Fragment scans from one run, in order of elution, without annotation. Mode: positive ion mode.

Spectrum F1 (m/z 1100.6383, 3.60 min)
217.1488 Th, 4
230.1292 Th, 9
245.1451 Th, 5
263.1567 Th, 4
337.2446 Th, 13
360.2140 Th, 5
365.2408 Th, 26
366.2435 Th, 5
399.2263 Th, 3
440.2768 Th, 5
507.2888 Th, 3
577.3307 Th, 4
594.3582 Th, 83
595.3610 Th, 24
596.3637 Th, 5
604.3468 Th, 3
609.3741 Th, 12
610.3771 Th, 4
741.4349 Th, 3
838.4930 Th, 31
839.4961 Th, 13
840.4991 Th, 4
871.5198 Th, 15
872.5225 Th, 7
1100.6398 Th, 100

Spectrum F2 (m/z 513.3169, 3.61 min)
70.0753 Th, 17
72.0909 Th, 9
84.0546 Th, 6
120.0921 Th, 27
126.0663 Th, 9
148.0728 Th, 6
167.1309 Th, 8
171.1626 Th, 34
181.1110 Th, 5
195.1273 Th, 15
199.1585 Th, 9
209.1068 Th, 8
217.1489 Th, 27
227.1187 Th, 7
245.1317 Th, 100
246.1361 Th, 14
342.2025 Th, 45
343.2053 Th, 11
355.1834 Th, 5
358.2346 Th, 14
375.2620 Th, 5
427.2958 Th, 20
428.2986 Th, 7
455.2921 Th, 39
456.2953 Th, 13
472.3195 Th, 19
473.3223 Th, 6
486.2991 Th, 8

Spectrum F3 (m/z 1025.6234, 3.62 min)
245.1303 Th, 5
342.2020 Th, 7
373.1938 Th, 5
455.2913 Th, 10
472.3188 Th, 3
555.3610 Th, 3
583.3565 Th, 32
584.3593 Th, 10
653.4384 Th, 8
654.4402 Th, 4
682.4298 Th, 4
781.5042 Th, 39
782.5072 Th, 17
783.5104 Th, 4
827.4758 Th, 100
828.4789 Th, 44
829.4814 Th, 11
1025.6237 Th, 58

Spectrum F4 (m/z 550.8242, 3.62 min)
70.0753 Th, 18
120.0921 Th, 4
133.0723 Th, 8
136.0875 Th, 36
137.0902 Th, 4
155.0943 Th, 29
183.1631 Th, 22
184.1665 Th, 3
211.1591 Th, 3
213.1024 Th, 17
217.1490 Th, 23
218.1518 Th, 3
230.1295 Th, 100
231.1326 Th, 12
235.1601 Th, 20
236.1629 Th, 3
240.1875 Th, 8
245.1450 Th, 18
246.1482 Th, 4
252.1512 Th, 16
263.1562 Th, 11
337.2446 Th, 41
338.2471 Th, 9
342.2028 Th, 4
360.2121 Th, 4
365.2405 Th, 23
366.2438 Th, 5
399.2269 Th, 11

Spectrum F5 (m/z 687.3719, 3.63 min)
70.0755 Th, 10
120.0918 Th, 4
167.0945 Th, 10
171.0894 Th, 4
183.1628 Th, 6
184.1221 Th, 5
185.1061 Th, 6
189.1011 Th, 7
195.0912 Th, 4
212.1181 Th, 19
217.0971 Th, 25
229.1706 Th, 100
230.1737 Th, 15
244.1455 Th, 4
288.1377 Th, 10
309.1657 Th, 8
314.1682 Th, 5
326.1917 Th, 3
343.2185 Th, 4
419.2173 Th, 3
440.2761 Th, 15
441.2799 Th, 4
516.2392 Th, 6
534.2501 Th, 21
535.2534 Th, 7
647.3406 Th, 6

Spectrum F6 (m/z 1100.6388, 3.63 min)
217.1491 Th, 4
230.1295 Th, 9
245.1452 Th, 5
263.1564 Th, 4
337.2445 Th, 13
360.2139 Th, 5
365.2407 Th, 26
366.2433 Th, 5
399.2266 Th, 3
440.2763 Th, 5
577.3322 Th, 4
594.3585 Th, 84
595.3611 Th, 25
596.3638 Th, 5
609.3740 Th, 12
610.3765 Th, 4
741.4341 Th, 3
838.4929 Th, 32
839.4955 Th, 13
840.4976 Th, 4
871.5202 Th, 15
872.5232 Th, 7
1100.6398 Th, 100

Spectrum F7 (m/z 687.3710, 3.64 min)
70.0751 Th, 10
86.1062 Th, 4
120.0922 Th, 5
167.0945 Th, 10
171.0891 Th, 4
183.1627 Th, 7
184.1219 Th, 4
185.1061 Th, 7
189.1005 Th, 8
195.0900 Th, 4
211.1590 Th, 4
212.1176 Th, 20
217.0970 Th, 25
229.1702 Th, 100
230.1734 Th, 14
244.1457 Th, 6
288.1370 Th, 10
309.1644 Th, 9
314.1683 Th, 4
332.1804 Th, 4
343.2189 Th, 4
440.2758 Th, 15
441.2788 Th, 4
516.2379 Th, 6
534.2491 Th, 21
535.2531 Th, 6
605.2896 Th, 3
647.3392 Th, 7

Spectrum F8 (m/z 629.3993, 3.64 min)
70.0753 Th, 12
86.1066 Th, 7
120.0915 Th, 9
127.0980 Th, 28
147.0881 Th, 7
155.0943 Th, 64
156.0972 Th, 7
183.1629 Th, 74
184.1665 Th, 9
211.1591 Th, 63
212.1618 Th, 10
217.1494 Th, 19
229.1701 Th, 23
231.1859 Th, 13
245.1448 Th, 16
274.1720 Th, 8
284.1566 Th, 17
302.1688 Th, 16
328.2434 Th, 100
329.2462 Th, 20
340.1532 Th, 7
371.2291 Th, 8
383.2522 Th, 19
399.2264 Th, 17
475.3181 Th, 8
484.3189 Th, 9
512.3148 Th, 9
629.4011 Th, 18

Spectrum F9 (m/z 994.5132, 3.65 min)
233.1438 Th, 25
261.1403 Th, 58
262.1439 Th, 8
279.1514 Th, 10
358.1572 Th, 24
359.1435 Th, 15
376.2091 Th, 100
377.2111 Th, 21
477.2368 Th, 8
484.3038 Th, 27
485.3064 Th, 10
489.2985 Th, 23
505.2329 Th, 34
506.2200 Th, 22
590.3255 Th, 12
591.3121 Th, 15
601.2961 Th, 15
618.3228 Th, 52
619.3108 Th, 48
620.3121 Th, 15
728.4380 Th, 9
729.4407 Th, 7
878.4522 Th, 14
879.4415 Th, 17
880.4431 Th, 8
990.5862 Th, 8
991.5892 Th, 12
994.5120 Th, 29

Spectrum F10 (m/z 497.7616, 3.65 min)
70.0749 Th, 54
84.0550 Th, 11
86.1068 Th, 21
101.0813 Th, 22
110.0819 Th, 15
116.0815 Th, 100
117.0841 Th, 12
120.0913 Th, 26
136.0874 Th, 95
155.0940 Th, 23
183.1630 Th, 27
185.0705 Th, 20
211.1579 Th, 18
215.1559 Th, 11
217.1470 Th, 22
229.1705 Th, 27
230.0925 Th, 37
231.0778 Th, 12
233.1447 Th, 41
244.1112 Th, 16
245.1429 Th, 18
247.1220 Th, 24
248.1042 Th, 20
261.1414 Th, 13
276.1502 Th, 12
358.1564 Th, 35
359.1408 Th, 30
460.2029 Th, 12

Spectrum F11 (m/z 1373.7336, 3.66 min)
212.1179 Th, 12
229.1705 Th, 31
230.1736 Th, 4
440.2759 Th, 73
441.2777 Th, 16
534.2498 Th, 13
535.2510 Th, 4
553.3654 Th, 11
601.2932 Th, 4
619.3137 Th, 6
647.3392 Th, 9
706.3450 Th, 4
755.4332 Th, 4
803.3650 Th, 4
821.3749 Th, 17
822.3809 Th, 7
906.4694 Th, 7
907.4730 Th, 4
916.4557 Th, 13
917.4573 Th, 5
934.4666 Th, 78
935.4700 Th, 34
936.4731 Th, 11
1086.6016 Th, 5
1145.5729 Th, 10
1146.5813 Th, 5
1356.7102 Th, 4
1373.7341 Th, 100

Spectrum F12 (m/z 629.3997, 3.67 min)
70.0755 Th, 20
86.1069 Th, 11
120.0915 Th, 11
127.0978 Th, 36
130.0621 Th, 8
147.0892 Th, 11
155.0940 Th, 77
183.1628 Th, 90
184.1654 Th, 12
211.1588 Th, 69
212.1615 Th, 9
217.1489 Th, 22
226.1331 Th, 9
229.1703 Th, 35
231.1859 Th, 18
245.1439 Th, 18
274.1721 Th, 7
284.1569 Th, 22
286.1935 Th, 10
302.1694 Th, 15
328.2433 Th, 100
329.2453 Th, 20
344.2045 Th, 12
371.2307 Th, 9
383.2504 Th, 22
399.2277 Th, 17
583.3544 Th, 8
629.3992 Th, 14

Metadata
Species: Staphylococcus aureus
Mass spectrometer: maXis
Preparation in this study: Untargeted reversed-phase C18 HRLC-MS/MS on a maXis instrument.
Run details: medium: RPMI; method: RP-C18 untargeted LC-MS/MS, maXis
Dataset: UCSD U01 iARM Set01 COM01 RPMI Metabolomics Untargeted RP-C18
Keywords: UCSD U01
Accession: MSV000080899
